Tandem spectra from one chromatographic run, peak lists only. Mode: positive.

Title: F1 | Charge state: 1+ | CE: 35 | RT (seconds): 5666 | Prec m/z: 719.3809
m/z (Th) & rel_int \\
507.368 & 100 \\
469.348 & 18 \\
508.513 & 15 \\
470.394 & 13 \\
406.233 & 9 \\
701.294 & 4 \\

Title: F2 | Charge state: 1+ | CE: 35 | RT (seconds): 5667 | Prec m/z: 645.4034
m/z (Th) & rel_int \\
627.524 & 100 \\
628.530 & 97 \\
610.527 & 83 \\
433.386 & 76 \\
609.418 & 71 \\
341.244 & 66 \\
415.210 & 51 \\
269.201 & 42 \\
359.225 & 39 \\
395.321 & 34 \\
434.424 & 29 \\
323.290 & 28 \\
501.396 & 25 \\
267.228 & 24 \\
306.965 & 20 \\
287.270 & 19 \\
499.386 & 17 \\
360.282 & 17 \\
377.408 & 17 \\
396.237 & 17 \\
342.232 & 16 \\
592.550 & 16 \\
397.370 & 15 \\
339.328 & 14 \\
597.545 & 13 \\
273.260 & 13 \\
305.352 & 13 \\
249.261 & 13 \\

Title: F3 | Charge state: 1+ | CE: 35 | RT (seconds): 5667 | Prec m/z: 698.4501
m/z (Th) & rel_int \\
647.590 & 100 \\
503.490 & 97 \\
502.521 & 89 \\
646.462 & 63 \\
665.367 & 45 \\
501.410 & 29 \\
664.281 & 24 \\
682.622 & 12 \\
681.918 & 10 \\
568.264 & 9 \\
257.230 & 9 \\
329.261 & 8 \\
611.450 & 7 \\
613.142 & 6 \\
374.283 & 6 \\
482.188 & 6 \\
669.347 & 5 \\
313.391 & 5 \\
484.476 & 5 \\
372.025 & 5 \\
520.609 & 5 \\
435.391 & 4 \\
561.690 & 4 \\
628.591 & 4 \\
413.067 & 4 \\
663.570 & 4 \\
489.370 & 4 \\
517.475 & 4 \\

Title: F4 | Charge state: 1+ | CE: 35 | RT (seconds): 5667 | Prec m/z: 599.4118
m/z (Th) & rel_int \\
581.521 & 100 \\
507.411 & 46 \\
221.168 & 25 \\
391.454 & 12 \\
563.510 & 10 \\
233.069 & 7 \\
427.334 & 6 \\
441.340 & 5 \\
515.423 & 5 \\
299.293 & 5 \\
431.403 & 5 \\
423.384 & 5 \\
363.274 & 4 \\
211.152 & 4 \\
225.126 & 4 \\

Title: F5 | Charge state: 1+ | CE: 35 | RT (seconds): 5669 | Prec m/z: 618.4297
m/z (Th) & rel_int \\
582.492 & 100 \\
600.518 & 75 \\
599.648 & 63 \\
544.205 & 17 \\
564.209 & 15 \\
414.334 & 14 \\
490.537 & 13 \\
275.215 & 13 \\
233.139 & 12 \\
322.303 & 12 \\
559.603 & 11 \\
209.210 & 10 \\
431.348 & 10 \\
319.257 & 10 \\
476.199 & 9 \\
359.655 & 9 \\
289.034 & 9 \\
221.085 & 9 \\
585.789 & 9 \\
366.316 & 8 \\
573.988 & 8 \\
282.276 & 8 \\
313.151 & 8 \\
365.347 & 8 \\
181.141 & 8 \\
311.726 & 8 \\
271.185 & 8 \\
223.035 & 7 \\

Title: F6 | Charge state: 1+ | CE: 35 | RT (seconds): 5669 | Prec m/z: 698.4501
m/z (Th) & rel_int \\
502.457 & 100 \\
503.445 & 49 \\
501.554 & 48 \\
647.470 & 44 \\
646.469 & 32 \\
664.749 & 23 \\
665.508 & 14 \\
682.967 & 12 \\
681.578 & 8 \\
628.512 & 6 \\
611.555 & 6 \\
654.097 & 5 \\
551.447 & 5 \\
308.236 & 5 \\
410.796 & 4 \\
475.282 & 4 \\

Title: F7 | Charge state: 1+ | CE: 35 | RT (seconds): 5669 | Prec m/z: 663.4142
m/z (Th) & rel_int \\
645.497 & 100 \\
501.480 & 42 \\
646.457 & 42 \\
529.552 & 20 \\
627.354 & 19 \\
609.595 & 16 \\
502.475 & 15 \\
519.473 & 12 \\
341.197 & 12 \\
530.631 & 11 \\
269.138 & 8 \\
553.627 & 8 \\
267.107 & 7 \\
307.186 & 7 \\
413.446 & 7 \\
451.530 & 7 \\
628.512 & 6 \\
585.386 & 6 \\
607.506 & 6 \\
610.472 & 6 \\
359.381 & 5 \\
567.400 & 5 \\
339.351 & 5 \\
415.149 & 4 \\
395.335 & 4 \\
499.332 & 4 \\

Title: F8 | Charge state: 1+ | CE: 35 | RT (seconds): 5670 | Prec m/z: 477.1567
m/z (Th) & rel_int \\
449.286 & 100 \\
287.164 & 62 \\
163.027 & 56 \\
393.218 & 28 \\
299.195 & 24 \\
459.223 & 21 \\
315.154 & 20 \\
191.031 & 13 \\
392.229 & 12 \\
245.092 & 12 \\
215.057 & 10 \\
173.012 & 10 \\
216.994 & 6 \\
159.081 & 6 \\
445.335 & 4 \\
391.230 & 4 \\
431.169 & 4 \\
363.254 & 4 \\

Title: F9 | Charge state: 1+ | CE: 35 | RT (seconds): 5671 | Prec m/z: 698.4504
m/z (Th) & rel_int \\
501.428 & 100 \\
645.522 & 48 \\
663.253 & 13 \\
483.474 & 8 \\

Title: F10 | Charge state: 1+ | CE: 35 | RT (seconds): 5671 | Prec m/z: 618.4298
m/z (Th) & rel_int \\
600.457 & 100 \\
582.455 & 91 \\
599.701 & 57 \\
476.175 & 22 \\
490.520 & 20 \\
544.193 & 16 \\
360.397 & 14 \\
414.330 & 14 \\
233.170 & 13 \\
560.538 & 12 \\
575.336 & 11 \\
572.162 & 11 \\
211.143 & 11 \\
526.708 & 10 \\
225.283 & 9 \\
221.157 & 9 \\
399.484 & 9 \\
247.244 & 9 \\
574.216 & 9 \\
383.443 & 9 \\
287.354 & 9 \\
249.280 & 8 \\
273.327 & 8 \\
564.518 & 8 \\
255.320 & 8 \\
432.342 & 8 \\
311.674 & 8 \\
549.828 & 7 \\

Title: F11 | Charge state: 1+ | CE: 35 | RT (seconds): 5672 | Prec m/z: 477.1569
m/z (Th) & rel_int \\
449.324 & 100 \\
287.245 & 53 \\
163.013 & 52 \\
299.174 & 36 \\
393.240 & 33 \\
459.407 & 24 \\
191.046 & 19 \\
315.197 & 16 \\
172.994 & 15 \\
215.041 & 10 \\
392.221 & 10 \\
217.210 & 10 \\
391.231 & 9 \\
445.363 & 8 \\
245.034 & 5 \\
431.122 & 4 \\
202.995 & 4 \\
427.265 & 4 \\

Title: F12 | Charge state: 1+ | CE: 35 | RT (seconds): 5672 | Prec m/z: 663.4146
m/z (Th) & rel_int \\
645.456 & 100 \\
646.473 & 66 \\
501.507 & 48 \\
529.493 & 40 \\
627.573 & 28 \\
519.455 & 26 \\
530.434 & 24 \\
413.275 & 15 \\
628.407 & 15 \\
307.373 & 14 \\
610.528 & 12 \\
269.183 & 11 \\
267.200 & 11 \\
520.615 & 10 \\
215.172 & 9 \\
609.558 & 9 \\
231.214 & 8 \\
433.323 & 8 \\
341.320 & 8 \\
233.129 & 8 \\
517.509 & 7 \\
451.456 & 7 \\
499.366 & 7 \\
395.221 & 6 \\
615.486 & 6 \\
571.478 & 6 \\
608.261 & 6 \\
361.358 & 6 \\

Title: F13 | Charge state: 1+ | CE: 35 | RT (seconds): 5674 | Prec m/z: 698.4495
m/z (Th) & rel_int \\
501.392 & 100 \\
645.424 & 46 \\
663.469 & 12 \\
483.486 & 7 \\

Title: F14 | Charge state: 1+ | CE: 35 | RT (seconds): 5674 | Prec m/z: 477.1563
m/z (Th) & rel_int \\
449.325 & 100 \\
287.163 & 54 \\
162.950 & 47 \\
459.295 & 35 \\
299.149 & 27 \\
315.190 & 21 \\
393.205 & 21 \\
191.072 & 18 \\
392.162 & 14 \\
245.136 & 13 \\
391.249 & 10 \\
215.013 & 9 \\
173.022 & 8 \\
217.101 & 7 \\
363.155 & 6 \\
202.776 & 5 \\

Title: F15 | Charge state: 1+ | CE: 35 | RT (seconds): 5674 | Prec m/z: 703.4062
m/z (Th) & rel_int \\
491.351 & 100 \\
453.325 & 27 \\
492.458 & 23 \\
454.359 & 5 \\

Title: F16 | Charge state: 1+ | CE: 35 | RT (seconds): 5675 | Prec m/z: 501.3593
m/z (Th) & rel_int \\
410.389 & 100 \\
409.387 & 91 \\
484.537 & 86 \\
483.410 & 80 \\
195.130 & 58 \\
392.472 & 49 \\
391.427 & 34 \\
159.057 & 26 \\
215.155 & 25 \\
427.374 & 25 \\
428.478 & 25 \\
445.483 & 18 \\
149.129 & 17 \\
269.278 & 16 \\
465.499 & 16 \\
172.977 & 12 \\
289.349 & 12 \\
187.226 & 11 \\
185.118 & 11 \\
197.175 & 11 \\
213.047 & 11 \\
177.217 & 11 \\
251.300 & 10 \\
389.413 & 10 \\
233.115 & 10 \\
311.211 & 10 \\
196.094 & 9 \\
299.276 & 9 \\

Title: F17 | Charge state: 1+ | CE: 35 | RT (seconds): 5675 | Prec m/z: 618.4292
m/z (Th) & rel_int \\
601.608 & 100 \\
583.496 & 42 \\
600.603 & 35 \\
545.205 & 20 \\
573.292 & 20 \\
300.374 & 17 \\
397.390 & 16 \\
582.533 & 15 \\
477.406 & 14 \\
430.506 & 11 \\
533.837 & 9 \\
415.228 & 9 \\
428.173 & 8 \\
491.409 & 8 \\
464.725 & 8 \\
349.394 & 8 \\
381.228 & 8 \\
383.384 & 8 \\
378.232 & 8 \\
268.974 & 7 \\
432.000 & 7 \\
450.689 & 7 \\
350.384 & 7 \\
486.362 & 7 \\
505.370 & 7 \\
503.598 & 7 \\
547.182 & 7 \\
529.237 & 6 \\

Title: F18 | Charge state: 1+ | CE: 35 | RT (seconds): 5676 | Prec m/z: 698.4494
m/z (Th) & rel_int \\
501.482 & 100 \\
645.407 & 49 \\
663.425 & 13 \\
483.441 & 8 \\

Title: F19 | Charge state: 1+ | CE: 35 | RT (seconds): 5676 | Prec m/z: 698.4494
m/z (Th) & rel_int \\
501.423 & 100 \\
645.439 & 49 \\
663.484 & 12 \\
483.489 & 7 \\

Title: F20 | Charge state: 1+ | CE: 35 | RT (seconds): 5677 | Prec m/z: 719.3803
m/z (Th) & rel_int \\
507.341 & 100 \\
700.472 & 38 \\
543.430 & 25 \\
469.370 & 19 \\
701.142 & 11 \\
387.475 & 9 \\
341.375 & 8 \\
701.936 & 8 \\
688.218 & 7 \\
672.732 & 7 \\
687.459 & 6 \\
626.695 & 6 \\
371.310 & 6 \\
421.094 & 5 \\
643.762 & 5 \\
665.147 & 5 \\

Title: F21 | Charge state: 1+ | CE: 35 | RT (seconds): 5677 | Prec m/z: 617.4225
m/z (Th) & rel_int \\
599.482 & 100 \\
581.391 & 17 \\
598.769 & 15 \\
431.382 & 10 \\
377.340 & 7 \\
525.465 & 5 \\
221.146 & 5 \\
335.323 & 5 \\
311.267 & 5 \\
571.212 & 4 \\

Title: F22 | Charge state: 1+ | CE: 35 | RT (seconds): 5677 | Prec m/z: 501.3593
m/z (Th) & rel_int \\
410.451 & 100 \\
484.473 & 99 \\
409.476 & 93 \\
483.411 & 74 \\
428.401 & 36 \\
392.414 & 34 \\
195.130 & 34 \\
427.393 & 25 \\
391.413 & 24 \\
159.115 & 20 \\
215.161 & 18 \\
446.490 & 15 \\
173.121 & 15 \\
196.096 & 14 \\
269.141 & 13 \\
149.034 & 13 \\
177.153 & 11 \\
465.342 & 9 \\
289.276 & 9 \\
466.334 & 9 \\
227.244 & 9 \\
211.212 & 9 \\
213.219 & 9 \\
251.141 & 8 \\
389.398 & 7 \\
404.423 & 7 \\
198.098 & 7 \\
270.140 & 7 \\

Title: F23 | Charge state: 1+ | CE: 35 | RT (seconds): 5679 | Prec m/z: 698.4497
m/z (Th) & rel_int \\
501.448 & 100 \\
645.496 & 60 \\
663.431 & 14 \\
483.365 & 7 \\

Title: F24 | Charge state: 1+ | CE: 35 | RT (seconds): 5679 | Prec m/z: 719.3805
m/z (Th) & rel_int \\
507.364 & 100 \\
469.264 & 40 \\
700.404 & 25 \\
543.434 & 7 \\
431.360 & 7 \\
701.441 & 7 \\
617.443 & 6 \\
503.745 & 6 \\
298.349 & 6 \\
675.093 & 5 \\
383.127 & 5 \\
620.370 & 5 \\
396.409 & 4 \\
553.624 & 4 \\
307.223 & 4 \\
472.982 & 4 \\

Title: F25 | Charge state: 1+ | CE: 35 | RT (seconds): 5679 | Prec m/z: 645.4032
m/z (Th) & rel_int \\
627.457 & 100 \\
609.521 & 45 \\
433.280 & 33 \\
341.302 & 27 \\
415.388 & 24 \\
269.271 & 21 \\
395.294 & 17 \\
323.317 & 16 \\
359.292 & 13 \\
501.459 & 11 \\
571.464 & 9 \\
305.329 & 9 \\
591.562 & 8 \\
195.075 & 7 \\
287.249 & 7 \\
569.505 & 7 \\
541.496 & 6 \\
397.267 & 6 \\
553.462 & 6 \\
517.535 & 6 \\
223.176 & 6 \\
233.259 & 6 \\
267.240 & 6 \\
535.433 & 6 \\
239.128 & 6 \\
499.393 & 5 \\
297.211 & 5 \\
315.273 & 5 \\

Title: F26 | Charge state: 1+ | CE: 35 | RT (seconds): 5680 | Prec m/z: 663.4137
m/z (Th) & rel_int \\
645.471 & 100 \\
529.518 & 44 \\
501.449 & 39 \\
627.513 & 23 \\
609.439 & 15 \\
267.190 & 11 \\
519.539 & 10 \\
307.319 & 8 \\
433.393 & 8 \\
591.538 & 6 \\
269.269 & 6 \\
483.393 & 6 \\
309.385 & 5 \\
377.304 & 4 \\
343.142 & 4 \\

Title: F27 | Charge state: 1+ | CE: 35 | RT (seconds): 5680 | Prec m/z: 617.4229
m/z (Th) & rel_int \\
599.446 & 100 \\
581.430 & 15 \\
431.338 & 13 \\
598.381 & 8 \\
559.477 & 7 \\
286.970 & 6 \\
307.184 & 6 \\
221.096 & 6 \\
525.460 & 5 \\
223.178 & 4 \\
285.307 & 4 \\
523.314 & 4 \\

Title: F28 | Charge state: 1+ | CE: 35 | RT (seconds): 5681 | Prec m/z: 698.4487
m/z (Th) & rel_int \\
501.409 & 100 \\
645.437 & 58 \\
663.257 & 16 \\
483.517 & 8 \\

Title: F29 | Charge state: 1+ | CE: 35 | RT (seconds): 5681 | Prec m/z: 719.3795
m/z (Th) & rel_int \\
507.269 & 100 \\
700.588 & 33 \\
469.390 & 25 \\
701.434 & 22 \\
543.189 & 11 \\
699.978 & 9 \\
709.510 & 9 \\
543.868 & 7 \\
253.028 & 6 \\
508.305 & 5 \\
621.482 & 5 \\
683.132 & 4 \\
585.445 & 4 \\

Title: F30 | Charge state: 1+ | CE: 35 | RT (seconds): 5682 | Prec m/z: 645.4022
m/z (Th) & rel_int \\
627.494 & 100 \\
609.556 & 51 \\
433.289 & 37 \\
341.303 & 26 \\
269.166 & 23 \\
415.403 & 18 \\
395.302 & 17 \\
359.283 & 17 \\
571.507 & 16 \\
591.434 & 12 \\
501.491 & 10 \\
323.346 & 10 \\
397.363 & 9 \\
339.317 & 9 \\
361.410 & 7 \\
377.281 & 7 \\
273.217 & 6 \\
305.280 & 6 \\
535.451 & 6 \\
213.188 & 6 \\
317.260 & 5 \\
275.310 & 5 \\
267.249 & 5 \\
197.152 & 5 \\
307.245 & 5 \\
279.317 & 5 \\
281.214 & 5 \\
299.294 & 5 \\

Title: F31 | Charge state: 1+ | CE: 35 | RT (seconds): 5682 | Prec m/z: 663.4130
m/z (Th) & rel_int \\
645.374 & 100 \\
529.467 & 52 \\
627.606 & 35 \\
501.483 & 35 \\
519.532 & 12 \\
609.621 & 11 \\
307.336 & 8 \\
591.577 & 8 \\
451.365 & 6 \\
269.275 & 6 \\
267.149 & 6 \\
413.331 & 5 \\
309.312 & 4 \\

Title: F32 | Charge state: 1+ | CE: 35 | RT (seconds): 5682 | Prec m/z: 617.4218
m/z (Th) & rel_int \\
599.565 & 100 \\
598.915 & 13 \\
431.347 & 13 \\
581.596 & 12 \\
221.087 & 9 \\
571.121 & 7 \\
359.190 & 7 \\
544.272 & 6 \\
559.422 & 6 \\
525.493 & 5 \\
355.410 & 5 \\
311.272 & 5 \\
524.707 & 5 \\

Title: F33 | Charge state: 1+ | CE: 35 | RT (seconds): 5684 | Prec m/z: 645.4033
m/z (Th) & rel_int \\
627.564 & 100 \\
609.537 & 63 \\
433.339 & 43 \\
341.302 & 30 \\
415.250 & 27 \\
269.177 & 21 \\
359.334 & 20 \\
395.334 & 17 \\
591.532 & 14 \\
323.276 & 14 \\
339.348 & 14 \\
626.887 & 12 \\
501.474 & 11 \\
343.297 & 11 \\
249.161 & 9 \\
267.188 & 9 \\
571.403 & 8 \\
397.293 & 8 \\
377.330 & 8 \\
541.482 & 8 \\
305.172 & 8 \\
499.493 & 7 \\
273.321 & 7 \\
285.261 & 6 \\
567.515 & 6 \\
213.171 & 6 \\
207.085 & 6 \\
585.520 & 6 \\

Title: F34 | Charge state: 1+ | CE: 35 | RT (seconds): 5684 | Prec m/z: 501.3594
m/z (Th) & rel_int \\
409.400 & 100 \\
483.395 & 85 \\
391.470 & 41 \\
195.110 & 34 \\
427.450 & 29 \\
445.455 & 23 \\
159.117 & 20 \\
215.199 & 16 \\
465.460 & 15 \\
269.279 & 14 \\
177.100 & 13 \\
149.088 & 12 \\
251.252 & 11 \\
289.332 & 11 \\
447.479 & 9 \\
403.473 & 9 \\
173.078 & 8 \\
171.121 & 8 \\
335.408 & 7 \\
187.074 & 7 \\
381.376 & 6 \\
253.266 & 6 \\
325.345 & 6 \\
233.076 & 6 \\
363.288 & 5 \\
283.191 & 5 \\
211.106 & 5 \\
185.198 & 5 \\

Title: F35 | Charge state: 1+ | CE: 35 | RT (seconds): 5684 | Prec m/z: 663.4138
m/z (Th) & rel_int \\
645.519 & 100 \\
529.489 & 74 \\
501.499 & 44 \\
627.569 & 38 \\
519.606 & 27 \\
433.362 & 14 \\
269.222 & 13 \\
609.505 & 12 \\
644.788 & 12 \\
626.961 & 11 \\
267.171 & 8 \\
309.339 & 8 \\
413.335 & 7 \\
327.271 & 7 \\
517.514 & 6 \\
307.351 & 6 \\
409.266 & 6 \\
475.482 & 6 \\
551.461 & 6 \\
607.496 & 5 \\
377.228 & 5 \\
585.529 & 5 \\
555.562 & 4 \\

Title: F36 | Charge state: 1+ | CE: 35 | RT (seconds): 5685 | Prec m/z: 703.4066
m/z (Th) & rel_int \\
491.364 & 100 \\
453.357 & 27 \\

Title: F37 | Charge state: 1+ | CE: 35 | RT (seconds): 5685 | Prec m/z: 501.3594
m/z (Th) & rel_int \\
409.395 & 100 \\
483.411 & 86 \\
484.412 & 72 \\
410.478 & 69 \\
195.130 & 56 \\
159.095 & 35 \\
392.440 & 34 \\
427.412 & 28 \\
269.189 & 22 \\
428.493 & 20 \\
149.052 & 15 \\
446.369 & 14 \\
215.106 & 14 \\
177.098 & 14 \\
196.138 & 13 \\
445.514 & 12 \\
197.183 & 12 \\
289.290 & 12 \\
213.152 & 11 \\
297.219 & 11 \\
251.141 & 10 \\
465.519 & 10 \\
271.312 & 10 \\
253.190 & 9 \\
173.204 & 9 \\
309.229 & 8 \\
187.063 & 8 \\
199.122 & 7 \\

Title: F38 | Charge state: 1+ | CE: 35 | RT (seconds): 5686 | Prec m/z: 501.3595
m/z (Th) & rel_int \\
409.451 & 100 \\
483.464 & 82 \\
391.424 & 41 \\
195.097 & 36 \\
427.469 & 32 \\
159.057 & 24 \\
445.463 & 13 \\
215.183 & 13 \\
269.254 & 12 \\
173.216 & 12 \\
465.520 & 11 \\
149.114 & 11 \\
177.003 & 10 \\
389.452 & 10 \\
197.024 & 8 \\
311.243 & 8 \\
289.342 & 8 \\
171.136 & 7 \\
251.274 & 7 \\
417.471 & 6 \\
185.184 & 6 \\
213.149 & 6 \\
447.482 & 6 \\
381.453 & 6 \\
363.370 & 6 \\
265.294 & 5 \\
307.333 & 5 \\
325.324 & 5 \\

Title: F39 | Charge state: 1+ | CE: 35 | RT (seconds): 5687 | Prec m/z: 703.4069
m/z (Th) & rel_int \\
491.362 & 100 \\
453.343 & 28 \\

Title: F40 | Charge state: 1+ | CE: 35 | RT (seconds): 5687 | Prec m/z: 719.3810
m/z (Th) & rel_int \\
703.633 & 100 \\
508.377 & 27 \\
702.677 & 22 \\
509.454 & 19 \\
491.474 & 19 \\
470.426 & 18 \\
507.316 & 18 \\
471.393 & 12 \\
453.516 & 10 \\
677.781 & 10 \\
469.377 & 9 \\
675.724 & 9 \\
684.542 & 8 \\
685.614 & 7 \\
501.476 & 6 \\
449.126 & 6 \\
698.318 & 5 \\
460.729 & 5 \\
271.283 & 5 \\
545.532 & 5 \\
689.523 & 4 \\
566.419 & 4 \\
488.199 & 4 \\
249.235 & 4 \\
519.731 & 4 \\

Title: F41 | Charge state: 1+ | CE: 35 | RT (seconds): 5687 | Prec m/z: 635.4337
m/z (Th) & rel_int \\
617.298 & 100 \\
618.381 & 67 \\
599.179 & 11 \\
221.026 & 10 \\
463.408 & 9 \\
278.949 & 7 \\
375.114 & 4 \\
379.173 & 4 \\
513.517 & 4 \\
449.527 & 4 \\

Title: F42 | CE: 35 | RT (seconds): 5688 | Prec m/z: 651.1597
m/z (Th) & rel_int \\
271.072 & 100 \\
519.232 & 65 \\
565.137 & 7 \\
632.645 & 6 \\
433.227 & 5 \\

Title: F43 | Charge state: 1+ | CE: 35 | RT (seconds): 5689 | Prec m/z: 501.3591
m/z (Th) & rel_int \\
409.460 & 100 \\
483.487 & 71 \\
391.471 & 37 \\
195.136 & 32 \\
427.335 & 30 \\
465.500 & 17 \\
159.123 & 16 \\
149.097 & 15 \\
215.235 & 13 \\
269.234 & 13 \\
445.419 & 11 \\
289.267 & 10 \\
381.453 & 8 \\
177.108 & 8 \\
447.435 & 7 \\
403.444 & 7 \\
271.217 & 7 \\
311.322 & 6 \\
173.100 & 6 \\
253.201 & 6 \\
213.151 & 6 \\
389.357 & 6 \\
187.122 & 6 \\
185.192 & 6 \\
251.200 & 5 \\
145.040 & 5 \\
297.293 & 5 \\
161.105 & 5 \\

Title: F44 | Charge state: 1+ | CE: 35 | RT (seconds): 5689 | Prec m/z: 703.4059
m/z (Th) & rel_int \\
491.376 & 100 \\
453.399 & 26 \\

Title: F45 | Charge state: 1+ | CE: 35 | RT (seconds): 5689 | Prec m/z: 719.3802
m/z (Th) & rel_int \\
507.306 & 100 \\
701.353 & 30 \\
469.307 & 29 \\
508.295 & 21 \\
470.314 & 8 \\
585.195 & 7 \\
691.765 & 6 \\
702.394 & 5 \\

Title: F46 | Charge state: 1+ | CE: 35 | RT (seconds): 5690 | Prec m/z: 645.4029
m/z (Th) & rel_int \\
627.497 & 100 \\
628.460 & 80 \\
433.359 & 47 \\
610.597 & 47 \\
609.595 & 44 \\
341.270 & 37 \\
359.333 & 36 \\
415.361 & 33 \\
269.290 & 29 \\
434.448 & 28 \\
395.398 & 26 \\
342.247 & 24 \\
339.178 & 19 \\
323.390 & 15 \\
501.383 & 14 \\
397.399 & 12 \\
592.482 & 11 \\
377.399 & 11 \\
571.532 & 11 \\
305.266 & 10 \\
307.199 & 10 \\
324.278 & 10 \\
285.201 & 9 \\
585.944 & 9 \\
317.205 & 9 \\
229.206 & 8 \\
572.413 & 8 \\
329.368 & 8 \\

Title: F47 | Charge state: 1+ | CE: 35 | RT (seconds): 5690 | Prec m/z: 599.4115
m/z (Th) & rel_int \\
581.595 & 100 \\
507.410 & 56 \\
221.139 & 42 \\
431.447 & 18 \\
391.449 & 17 \\
563.523 & 14 \\
525.485 & 14 \\
580.984 & 14 \\
209.109 & 12 \\
543.538 & 11 \\
223.253 & 11 \\
499.407 & 10 \\
333.395 & 10 \\
207.010 & 9 \\
203.091 & 9 \\
419.414 & 8 \\
401.282 & 8 \\
211.129 & 8 \\
387.423 & 7 \\
571.698 & 7 \\
515.435 & 7 \\
273.237 & 6 \\
377.357 & 6 \\
247.238 & 5 \\
301.331 & 5 \\
299.181 & 5 \\
233.096 & 5 \\
309.329 & 5 \\

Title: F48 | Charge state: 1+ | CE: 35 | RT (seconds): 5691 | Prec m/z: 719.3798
m/z (Th) & rel_int \\
507.296 & 100 \\
469.333 & 41 \\
508.356 & 20 \\
701.184 & 9 \\
703.611 & 7 \\
701.786 & 7 \\
555.393 & 5 \\
702.548 & 5 \\
589.412 & 5 \\

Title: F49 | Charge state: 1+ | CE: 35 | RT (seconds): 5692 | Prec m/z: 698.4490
m/z (Th) & rel_int \\
502.484 & 100 \\
647.526 & 63 \\
646.580 & 28 \\
501.582 & 25 \\
682.663 & 25 \\
665.385 & 19 \\
683.464 & 16 \\
484.519 & 14 \\
664.444 & 13 \\
485.540 & 12 \\
270.972 & 8 \\
527.591 & 8 \\
409.681 & 7 \\
434.194 & 7 \\
377.213 & 6 \\
520.732 & 5 \\
282.019 & 5 \\
391.329 & 5 \\
388.464 & 5 \\
574.303 & 5 \\
299.948 & 5 \\
656.823 & 4 \\
529.318 & 4 \\
267.185 & 4 \\
492.390 & 4 \\

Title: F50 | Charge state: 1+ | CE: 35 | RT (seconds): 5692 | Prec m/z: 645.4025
m/z (Th) & rel_int \\
628.490 & 100 \\
627.525 & 65 \\
610.587 & 57 \\
433.355 & 45 \\
341.326 & 39 \\
359.310 & 28 \\
609.571 & 27 \\
269.334 & 21 \\
395.256 & 21 \\
270.232 & 16 \\
415.459 & 15 \\
434.288 & 14 \\
592.552 & 13 \\
307.348 & 12 \\
572.489 & 12 \\
377.292 & 11 \\
339.345 & 11 \\
571.532 & 9 \\
323.326 & 8 \\
253.207 & 8 \\
416.496 & 8 \\
324.205 & 8 \\
287.320 & 8 \\
501.560 & 7 \\
209.160 & 7 \\
285.308 & 7 \\
330.937 & 7 \\
275.282 & 6 \\

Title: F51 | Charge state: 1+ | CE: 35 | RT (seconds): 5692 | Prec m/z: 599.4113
m/z (Th) & rel_int \\
581.533 & 100 \\
507.461 & 47 \\
221.154 & 38 \\
515.485 & 25 \\
391.328 & 23 \\
563.521 & 14 \\
387.441 & 13 \\
431.399 & 12 \\
580.895 & 11 \\
541.589 & 11 \\
377.362 & 11 \\
365.415 & 10 \\
419.402 & 8 \\
197.215 & 7 \\
364.375 & 7 \\
401.389 & 6 \\
425.376 & 6 \\
413.341 & 6 \\
499.338 & 6 \\
443.296 & 6 \\
317.359 & 5 \\
299.354 & 5 \\
281.286 & 5 \\
341.340 & 5 \\
369.339 & 5 \\
233.086 & 5 \\
417.414 & 5 \\
433.803 & 5 \\

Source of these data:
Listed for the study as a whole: Petroselinum crispum, blank sample
MS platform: LTQ-FT (Thermo Fisher Scientific)
Sample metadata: tissue: shoot; cultivar: Paramount; organism: Petroselinum crispum; treatment: cultivation shelf grown
Dataset: LC-MS analysis of parsley
Repository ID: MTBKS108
